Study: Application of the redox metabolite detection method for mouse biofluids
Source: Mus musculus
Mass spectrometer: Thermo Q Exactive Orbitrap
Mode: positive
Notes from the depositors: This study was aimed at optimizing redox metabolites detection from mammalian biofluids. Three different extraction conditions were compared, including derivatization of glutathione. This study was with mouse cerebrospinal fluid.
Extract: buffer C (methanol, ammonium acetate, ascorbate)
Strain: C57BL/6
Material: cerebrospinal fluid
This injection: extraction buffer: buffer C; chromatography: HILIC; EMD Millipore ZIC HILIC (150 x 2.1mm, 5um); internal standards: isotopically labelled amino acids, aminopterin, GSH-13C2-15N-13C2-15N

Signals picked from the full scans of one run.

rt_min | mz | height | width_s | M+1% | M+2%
15.00 | 180.102 | 2.5e4 | 97 | - | -
15.00 | 203.143 | 2.3e4 | 111 | - | -
15.00 | 210.112 | 2.1e4 | 20 | - | -
15.00 | 138.105 | 1.9e4 | 8 | - | -
15.00 | 91.054 | 1.6e4 | 29 | - | -
15.00 | 362.210 | 1.6e4 | 14 | - | -
15.00 | 476.197 | 1.4e4 | 26 | - | -
15.03 | 160.181 | 2.8e4 | 97 | - | -
15.03 | 332.999 | 2.4e4 | 192 | - | -
15.03 | 327.077 | 2.4e4 | 151 | - | -
15.03 | 190.050 | 2.2e4 | 26 | - | -
15.03 | 137.071 | 2.0e4 | 9 | - | -
15.03 | 150.091 | 1.8e4 | 17 | - | -
15.03 | 103.131 | 1.7e4 | 15 | - | -
15.03 | 614.482 | 1.6e4 | 9 | - | -
15.03 | 552.291 | 1.5e4 | 12 | - | -
15.05 | 539.163 | 1.7e4 | 27 | - | -
15.08 | 166.134 | 1.7e4 | 20 | - | -
15.08 | 121.086 | 1.4e4 | 17 | - | -
15.10 | 252.123 | 2.9e4 | 115 | - | -
15.10 | 612.181 | 2.7e4 | 281 | - | -
15.10 | 217.107 | 2.4e4 | 51 | - | -
15.10 | 200.172 | 1.4e4 | 30 | - | -
15.13 | 140.118 | 3.6e4 | 203 | - | -
15.13 | 127.112 | 2.5e4 | 293 | - | -
15.13 | 251.070 | 2.3e4 | 71 | - | -
15.13 | 156.077 | 2.2e4 | 14 | - | -
15.13 | 708.487 | 2.2e4 | 30 | - | -
15.13 | 156.102 | 2.1e4 | 26 | - | -
15.13 | 288.195 | 2.0e4 | 21 | - | -
15.13 | 400.305 | 2.0e4 | 24 | - | -
15.13 | 278.269 | 1.8e4 | 44 | - | -
15.13 | 126.091 | 1.8e4 | 23 | - | -
15.15 | 449.366 | 3.0e4 | 129 | - | -
15.15 | 261.946 | 2.5e4 | 47 | - | -
15.15 | 251.046 | 2.3e4 | 106 | - | -
15.15 | 187.096 | 1.5e4 | 17 | - | -
15.18 | 177.112 | 1.8e4 | 9 | - | -
15.18 | 212.986 | 1.7e4 | 29 | - | -
15.18 | 334.873 | 1.6e4 | 9 | - | -
15.20 | 166.097 | 2.6e4 | 30 | - | -
15.20 | 173.117 | 2.2e4 | 33 | - | -
15.20 | 223.096 | 2.0e4 | 38 | - | -
15.20 | 171.959 | 2.0e4 | 41 | - | -
15.20 | 209.165 | 1.6e4 | 21 | - | -
15.20 | 220.199 | 1.5e4 | 14 | - | -
15.23 | 760.217 | 1.7e4 | 24 | - | -
15.25 | 155.070 | 2.0e4 | 20 | - | -
15.25 | 197.117 | 1.9e4 | 12 | - | -
15.25 | 390.877 | 1.8e4 | 14 | - | -
15.25 | 144.102 | 1.8e4 | 15 | - | -
15.25 | 208.133 | 1.8e4 | 23 | - | -
15.25 | 512.415 | 1.7e4 | 51 | - | -
15.25 | 247.226 | 1.6e4 | 39 | - | -
15.25 | 250.891 | 1.6e4 | 9 | - | -
15.28 | 193.122 | 2.6e4 | 367 | - | -
15.28 | 164.136 | 1.9e4 | 113 | - | -
15.28 | 151.075 | 1.7e4 | 9 | - | -
15.28 | 400.884 | 1.7e4 | 27 | - | -
15.28 | 188.942 | 1.5e4 | 48 | - | -
15.28 | 103.956 | 1.3e4 | 12 | - | -
15.30 | 125.038 | 3.2e4 | 24 | - | -
15.30 | 117.139 | 2.5e4 | 12 | - | -
15.30 | 143.082 | 1.9e4 | 27 | - | -
15.30 | 422.337 | 1.8e4 | 45 | - | -
15.30 | 380.336 | 1.7e4 | 20 | - | -
15.30 | 358.979 | 1.7e4 | 12 | - | -
15.30 | 116.002 | 1.5e4 | 15 | - | -
15.33 | 196.133 | 2.2e4 | 63 | - | -
15.33 | 236.164 | 1.9e4 | 44 | - | -
15.33 | 550.217 | 1.8e4 | 45 | - | -
15.33 | 140.107 | 1.7e4 | 39 | - | -
15.33 | 170.154 | 1.3e4 | 14 | - | -
15.35 | 232.042 | 2.6e4 | 112 | - | -
15.38 | 189.135 | 3.6e4 | 24 | - | -
15.38 | 166.123 | 1.6e4 | 20 | - | -
15.38 | 521.380 | 1.5e4 | 21 | - | -
15.40 | 118.065 | 1.8e4 | 17 | - | -
15.43 | 115.075 | 2.1e4 | 71 | - | -
15.43 | 374.856 | 2.0e4 | 9 | - | -
15.43 | 171.145 | 1.4e4 | 9 | - | -
15.45 | 169.086 | 2.8e4 | 335 | - | -
15.45 | 170.165 | 2.0e4 | 68 | - | -
15.45 | 172.141 | 2.0e4 | 38 | - | -
15.45 | 278.247 | 1.7e4 | 32 | - | -
15.45 | 136.112 | 1.5e4 | 15 | - | -
15.45 | 169.170 | 1.3e4 | 18 | - | -
15.45 | 181.159 | 1.3e4 | 11 | - | -
15.48 | 211.952 | 2.4e4 | 59 | - | -
15.48 | 121.101 | 2.1e4 | 26 | - | -
15.48 | 292.908 | 1.8e4 | 65 | - | -
15.48 | 239.128 | 1.6e4 | 29 | - | -
15.48 | 138.103 | 1.3e4 | 15 | - | -
15.50 | 268.104 | 3.3e4 | 337 | - | -
15.50 | 417.238 | 1.8e4 | 24 | - | -
15.50 | 136.076 | 1.8e4 | 21 | - | -
15.50 | 163.112 | 1.6e4 | 27 | - | -
15.53 | 159.157 | 2.1e4 | 32 | - | -
15.53 | 200.128 | 1.7e4 | 20 | - | -
15.53 | 539.163 | 1.7e4 | 29 | - | -
15.53 | 187.144 | 1.3e4 | 12 | - | -
15.56 | 129.091 | 1.8e4 | 18 | - | -
15.56 | 400.856 | 1.3e4 | 11 | - | -
15.56 | 129.139 | 1.3e4 | 11 | - | -
15.58 | 74.098 | 7.2e4 | 11 | - | -
15.58 | 180.044 | 2.9e4 | 15 | - | -
15.58 | 336.310 | 2.7e4 | 71 | - | -
15.58 | 327.252 | 1.9e4 | 56 | - | -
15.58 | 191.128 | 1.7e4 | 9 | - | -
15.58 | 137.071 | 1.6e4 | 14 | - | -
15.58 | 154.134 | 1.6e4 | 9 | - | -
15.58 | 240.096 | 1.5e4 | 18 | - | -
15.61 | 125.038 | 2.8e4 | 23 | - | -
15.61 | 294.206 | 1.7e4 | 23 | - | -
15.61 | 314.146 | 1.6e4 | 12 | - | -
15.63 | 100.039 | 2.0e4 | 24 | - | -
15.63 | 708.487 | 1.9e4 | 23 | - | -
15.63 | 179.990 | 1.8e4 | 35 | - | -
15.63 | 285.200 | 1.7e4 | 9 | - | -
15.63 | 221.138 | 1.7e4 | 8 | - | -
15.63 | 151.075 | 1.6e4 | 21 | - | -
15.63 | 74.099 | 1.4e4 | 9 | - | -
15.63 | 159.100 | 1.3e4 | 17 | - | -
15.66 | 79.021 | 1.8e4 | 17 | - | -
15.66 | 235.154 | 1.4e4 | 20 | - | -
15.68 | 126.055 | 4.0e4 | 53 | - | -
15.68 | 142.134 | 1.9e4 | 47 | - | -
15.71 | 185.092 | 3.2e4 | 84 | - | -
15.71 | 405.299 | 2.2e4 | 9 | - | -
15.71 | 126.066 | 2.1e4 | 56 | - | -
15.71 | 278.268 | 1.9e4 | 17 | - | -
15.71 | 209.165 | 1.6e4 | 15 | - | -
15.73 | 74.094 | 3.3e4 | 26 | - | -
15.73 | 166.064 | 2.0e4 | 20 | - | -
15.73 | 118.065 | 1.9e4 | 32 | - | -
15.73 | 133.101 | 1.6e4 | 41 | - | -
15.73 | 74.113 | 1.5e4 | 35 | - | -
15.76 | 129.066 | 2.2e4 | 56 | - | -
15.76 | 759.220 | 2.2e4 | 91 | - | -
15.76 | 177.112 | 2.0e4 | 18 | - | -
15.76 | 333.334 | 2.0e4 | 14 | - | -
15.76 | 184.133 | 1.9e4 | 14 | - | -
15.76 | 98.096 | 1.8e4 | 54 | - | -
15.76 | 552.291 | 1.8e4 | 11 | - | -
15.78 | 375.902 | 2.5e4 | 44 | - | -
15.78 | 88.112 | 2.3e4 | 32 | - | -
15.78 | 196.133 | 1.8e4 | 18 | - | -
15.78 | 224.083 | 1.5e4 | 9 | - | -
15.81 | 125.038 | 3.4e4 | 11 | - | -
15.81 | 202.068 | 3.3e4 | 53 | - | -
15.81 | 121.101 | 2.5e4 | 18 | - | -
15.81 | 234.149 | 2.3e4 | 157 | - | -
15.81 | 221.074 | 1.9e4 | 30 | - | -
15.83 | 580.322 | 3.9e4 | 20 | - | -
15.83 | 444.331 | 3.2e4 | 123 | - | -
15.83 | 254.175 | 2.6e4 | 106 | - | -
15.83 | 188.129 | 2.4e4 | 116 | - | -
15.83 | 362.210 | 2.0e4 | 33 | - | -
15.83 | 358.980 | 1.9e4 | 26 | - | -
15.83 | 326.280 | 1.9e4 | 9 | - | -
15.83 | 179.990 | 1.7e4 | 8 | - | -
15.83 | 136.112 | 1.7e4 | 14 | - | -
15.83 | 127.050 | 1.6e4 | 21 | - | -
15.83 | 227.200 | 1.4e4 | 29 | - | -
15.86 | 664.462 | 3.3e4 | 39 | - | -
15.86 | 572.487 | 2.4e4 | 20 | - | -
15.88 | 98.984 | 2.8e4 | 8 | - | -
15.88 | 273.253 | 2.1e4 | 32 | - | -
15.88 | 201.160 | 1.9e4 | 38 | - | -
15.88 | 144.102 | 1.7e4 | 12 | - | -
15.88 | 116.016 | 1.5e4 | 21 | - | -
15.88 | 283.165 | 1.3e4 | 14 | - | -
15.91 | 182.024 | 2.1e4 | 24 | - | -
15.91 | 166.046 | 1.9e4 | 78 | - | -
15.91 | 292.908 | 1.8e4 | 20 | - | -
15.93 | 261.946 | 1.8e4 | 26 | - | -
15.93 | 234.134 | 1.4e4 | 8 | - | -
15.96 | 123.080 | 2.7e4 | 94 | - | -
15.96 | 115.075 | 2.1e4 | 36 | - | -
15.96 | 121.076 | 1.8e4 | 30 | - | -
15.96 | 169.170 | 1.6e4 | 18 | - | -
15.98 | 686.199 | 2.0e4 | 30 | - | -
15.98 | 306.300 | 1.8e4 | 11 | - | -
15.98 | 227.127 | 1.8e4 | 18 | - | -
16.01 | 98.984 | 4.2e4 | 21 | - | -
16.01 | 203.143 | 2.3e4 | 83 | - | -
16.01 | 166.064 | 2.2e4 | 35 | - | -
16.01 | 117.139 | 2.2e4 | 115 | - | -
16.01 | 187.133 | 1.9e4 | 50 | - | -
16.01 | 337.940 | 1.6e4 | 11 | - | -
16.01 | 213.148 | 1.6e4 | 14 | - | -
16.01 | 247.226 | 1.6e4 | 20 | - | -
16.01 | 187.144 | 1.2e4 | 23 | - | -
16.03 | 203.955 | 4.2e4 | 295 | - | -
16.03 | 239.128 | 2.4e4 | 80 | - | -
16.03 | 170.925 | 1.9e4 | 26 | - | -
16.03 | 191.128 | 1.8e4 | 17 | - | -
16.03 | 178.903 | 1.5e4 | 26 | - | -
16.06 | 300.201 | 2.2e4 | 81 | - | -
16.06 | 143.081 | 2.2e4 | 59 | - | -
